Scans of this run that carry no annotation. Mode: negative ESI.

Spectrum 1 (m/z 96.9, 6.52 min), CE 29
[52.8, 3]
[96.7, 100]

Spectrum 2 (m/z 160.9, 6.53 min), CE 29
[58.9, 21]
[70.8, 8]
[72.9, 37]
[82.7, 10]
[84.8, 12]
[86.9, 10]
[88.8, 31]
[96.8, 23]
[98.8, 13]
[100.8, 64]
[102.7, 8]
[112.9, 23]
[114.8, 17]
[116.3, 26]
[116.9, 58]
[128.9, 7]
[129.9, 8]
[131.0, 100]
[132.4, 17]
[133.0, 42]
[141.8, 6]
[142.8, 30]
[160.9, 25]

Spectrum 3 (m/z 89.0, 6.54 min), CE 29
[87.9, 13]
[88.8, 100]

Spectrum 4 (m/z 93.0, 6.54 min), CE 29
[61.9, 1]
[73.7, 1]
[92.8, 100]

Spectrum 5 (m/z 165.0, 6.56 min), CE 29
[60.7, 7]
[73.2, 10]
[73.9, 27]
[74.7, 28]
[75.9, 11]
[86.8, 6]
[91.9, 6]
[93.0, 10]
[100.6, 21]
[101.8, 88]
[102.8, 26]
[114.4, 6]
[117.1, 12]
[118.9, 11]
[119.7, 6]
[120.7, 31]
[131.8, 20]
[132.9, 40]
[133.9, 17]
[135.0, 11]
[135.9, 31]
[136.9, 100]
[146.1, 8]
[147.0, 35]
[148.1, 12]
[149.0, 54]
[149.8, 8]
[165.0, 33]

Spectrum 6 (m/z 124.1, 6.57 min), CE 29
[59.7, 4]
[61.1, 4]
[61.7, 100]
[79.5, 76]
[90.9, 5]
[91.9, 11]
[92.9, 4]
[96.8, 4]
[103.9, 6]
[104.8, 31]
[105.7, 7]
[123.8, 51]

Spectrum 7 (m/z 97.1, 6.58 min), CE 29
[52.7, 3]
[96.7, 100]

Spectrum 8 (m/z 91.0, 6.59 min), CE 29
[89.7, 9]
[90.7, 100]

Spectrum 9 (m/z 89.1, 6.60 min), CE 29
[74.9, 1]
[88.8, 100]

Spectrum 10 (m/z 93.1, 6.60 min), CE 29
[72.9, 1]
[73.9, 1]
[92.7, 100]

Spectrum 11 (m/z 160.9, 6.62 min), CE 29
[58.8, 12]
[70.8, 10]
[72.8, 22]
[82.8, 12]
[84.7, 11]
[86.7, 10]
[88.8, 21]
[96.9, 17]
[98.9, 5]
[100.8, 74]
[102.8, 3]
[112.9, 16]
[114.9, 23]
[116.9, 77]
[128.8, 7]
[130.9, 100]
[131.8, 4]
[132.9, 76]
[141.9, 4]
[142.9, 28]
[161.0, 24]

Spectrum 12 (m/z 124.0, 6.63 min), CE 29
[61.8, 100]
[79.1, 26]
[79.8, 45]
[91.9, 8]
[92.7, 5]
[103.8, 9]
[104.8, 31]
[105.9, 5]
[123.8, 53]

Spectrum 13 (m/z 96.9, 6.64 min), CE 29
[52.8, 3]
[96.7, 100]

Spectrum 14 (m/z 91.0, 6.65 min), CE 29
[59.9, 1]
[72.0, 1]
[88.9, 1]
[90.8, 100]

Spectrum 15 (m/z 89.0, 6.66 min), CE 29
[76.0, 1]
[88.7, 100]

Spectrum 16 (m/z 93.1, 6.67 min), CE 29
[61.9, 1]
[72.9, 1]
[92.8, 100]

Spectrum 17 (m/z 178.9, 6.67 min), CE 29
[86.7, 4]
[88.6, 27]
[106.6, 6]
[112.8, 7]
[116.9, 5]
[118.8, 32]
[124.9, 7]
[130.8, 8]
[134.8, 100]
[140.9, 3]
[143.0, 30]
[148.9, 6]
[149.9, 4]
[159.1, 3]
[160.9, 85]
[179.1, 4]

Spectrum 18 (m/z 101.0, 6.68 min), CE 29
[72.8, 2]
[81.8, 1]
[100.8, 100]

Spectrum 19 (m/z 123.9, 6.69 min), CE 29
[59.7, 8]
[61.7, 100]
[79.6, 72]
[91.8, 6]
[92.9, 6]
[104.0, 9]
[104.8, 18]
[123.9, 51]

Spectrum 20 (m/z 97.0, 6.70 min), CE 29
[52.8, 100]

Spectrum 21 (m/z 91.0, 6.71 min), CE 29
[71.9, 1]
[90.7, 100]

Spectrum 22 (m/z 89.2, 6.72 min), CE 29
[75.9, 100]

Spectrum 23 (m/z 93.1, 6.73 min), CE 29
[75.0, 1]
[92.8, 100]

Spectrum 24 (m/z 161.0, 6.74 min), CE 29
[58.8, 13]
[70.7, 5]
[72.7, 40]
[80.9, 6]
[82.9, 13]
[84.8, 10]
[86.7, 3]
[88.6, 35]
[96.8, 23]
[98.9, 6]
[100.7, 65]
[101.9, 5]
[102.8, 7]
[113.0, 21]
[114.2, 5]
[115.0, 16]
[116.2, 6]
[116.9, 75]
[118.0, 3]
[129.1, 5]
[130.7, 100]
[132.1, 5]
[132.9, 59]
[142.2, 8]
[143.0, 13]
[161.0, 12]

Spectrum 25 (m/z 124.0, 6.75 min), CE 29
[59.6, 4]
[61.7, 100]
[78.7, 7]
[79.6, 77]
[91.8, 9]
[92.7, 6]
[103.9, 7]
[105.0, 28]
[123.9, 62]

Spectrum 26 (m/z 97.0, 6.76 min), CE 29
[52.1, 1]
[52.7, 3]
[96.7, 100]

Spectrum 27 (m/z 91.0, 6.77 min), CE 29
[71.0, 10]
[89.0, 100]

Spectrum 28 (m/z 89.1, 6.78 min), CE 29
[70.9, 1]
[88.8, 100]

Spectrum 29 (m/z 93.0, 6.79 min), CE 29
[91.7, 5]
[92.8, 100]

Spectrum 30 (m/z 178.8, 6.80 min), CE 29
[86.8, 5]
[88.8, 14]
[106.4, 5]
[112.9, 5]
[116.9, 4]
[118.9, 13]
[130.9, 6]
[134.8, 100]
[142.9, 24]
[148.9, 7]
[160.9, 64]
[178.9, 4]

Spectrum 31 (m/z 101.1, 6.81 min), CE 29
[72.8, 1]
[81.8, 1]
[100.9, 100]

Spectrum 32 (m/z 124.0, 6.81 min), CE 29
[59.9, 6]
[61.7, 100]
[79.2, 18]
[79.8, 88]
[91.8, 7]
[92.8, 3]
[103.7, 9]
[104.9, 27]
[123.9, 76]

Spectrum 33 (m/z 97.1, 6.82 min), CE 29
[52.7, 3]
[96.7, 100]

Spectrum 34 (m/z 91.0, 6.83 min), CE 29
[70.9, 1]
[90.8, 100]

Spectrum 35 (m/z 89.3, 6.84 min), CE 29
[70.9, 100]

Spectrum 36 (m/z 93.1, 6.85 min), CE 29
[59.9, 1]
[92.8, 100]

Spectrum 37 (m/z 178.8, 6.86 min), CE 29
[86.7, 5]
[88.8, 14]
[116.9, 4]
[118.9, 16]
[134.6, 100]
[142.9, 23]
[149.1, 5]
[158.8, 3]
[160.9, 61]
[179.0, 6]

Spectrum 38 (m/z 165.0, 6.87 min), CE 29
[59.7, 9]
[60.8, 10]
[73.0, 8]
[73.9, 36]
[74.8, 36]
[75.9, 10]
[86.8, 8]
[92.9, 11]
[100.7, 32]
[101.9, 92]
[102.9, 27]
[117.9, 15]
[118.9, 9]
[119.8, 18]
[120.8, 50]
[122.1, 10]
[132.1, 9]
[133.0, 29]
[133.8, 10]
[135.0, 15]
[136.0, 53]
[136.9, 100]
[145.9, 11]
[147.0, 37]
[147.7, 8]
[148.9, 86]
[149.9, 14]
[164.9, 54]

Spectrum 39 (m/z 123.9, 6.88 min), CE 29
[61.7, 100]
[78.8, 11]
[79.7, 77]
[91.9, 7]
[92.8, 8]
[94.9, 3]
[103.8, 6]
[105.0, 20]
[123.8, 61]

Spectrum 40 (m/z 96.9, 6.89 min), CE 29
[52.8, 3]
[96.7, 100]

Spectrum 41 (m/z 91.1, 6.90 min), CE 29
[89.9, 13]
[90.7, 100]

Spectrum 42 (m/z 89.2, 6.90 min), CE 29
[88.8, 100]

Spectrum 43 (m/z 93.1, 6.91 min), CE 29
[59.9, 1]
[92.7, 100]

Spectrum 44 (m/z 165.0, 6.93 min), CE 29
[60.7, 7]
[73.9, 14]
[74.9, 20]
[75.8, 11]
[86.9, 7]
[90.9, 4]
[92.7, 18]
[100.7, 9]
[101.9, 70]
[102.8, 22]
[114.8, 6]
[117.9, 5]
[118.9, 6]
[119.8, 5]
[120.8, 42]
[122.0, 7]
[131.7, 7]
[132.9, 22]
[133.8, 7]
[134.9, 9]
[135.8, 30]
[136.9, 100]
[145.9, 7]
[146.9, 27]
[148.2, 4]
[148.8, 51]
[150.0, 9]
[164.9, 21]

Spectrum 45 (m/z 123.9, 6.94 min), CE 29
[59.9, 4]
[61.8, 100]
[79.0, 7]
[79.7, 70]
[91.8, 4]
[103.9, 6]
[104.9, 18]
[105.8, 6]
[123.7, 55]

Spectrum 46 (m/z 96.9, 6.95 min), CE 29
[52.7, 3]
[96.7, 100]

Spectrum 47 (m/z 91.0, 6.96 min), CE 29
[59.9, 1]
[71.9, 1]
[90.7, 100]

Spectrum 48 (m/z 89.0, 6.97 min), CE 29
[74.9, 1]
[88.7, 100]

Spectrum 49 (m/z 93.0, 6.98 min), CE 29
[73.9, 1]
[92.7, 100]

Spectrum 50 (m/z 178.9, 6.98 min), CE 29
[88.7, 8]
[118.8, 13]
[130.8, 3]
[134.8, 100]
[142.9, 19]
[148.9, 5]
[149.9, 3]
[160.8, 31]

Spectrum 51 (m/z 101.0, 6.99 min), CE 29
[56.9, 1]
[59.0, 1]
[81.7, 1]
[100.8, 100]

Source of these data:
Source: Nicotiana tabacum
Method: LC-MS negative ion mode, Thermo LTQ
Material: leaf
Strain: White Burley
Study: M-CMV infected Nicotiana tabacum
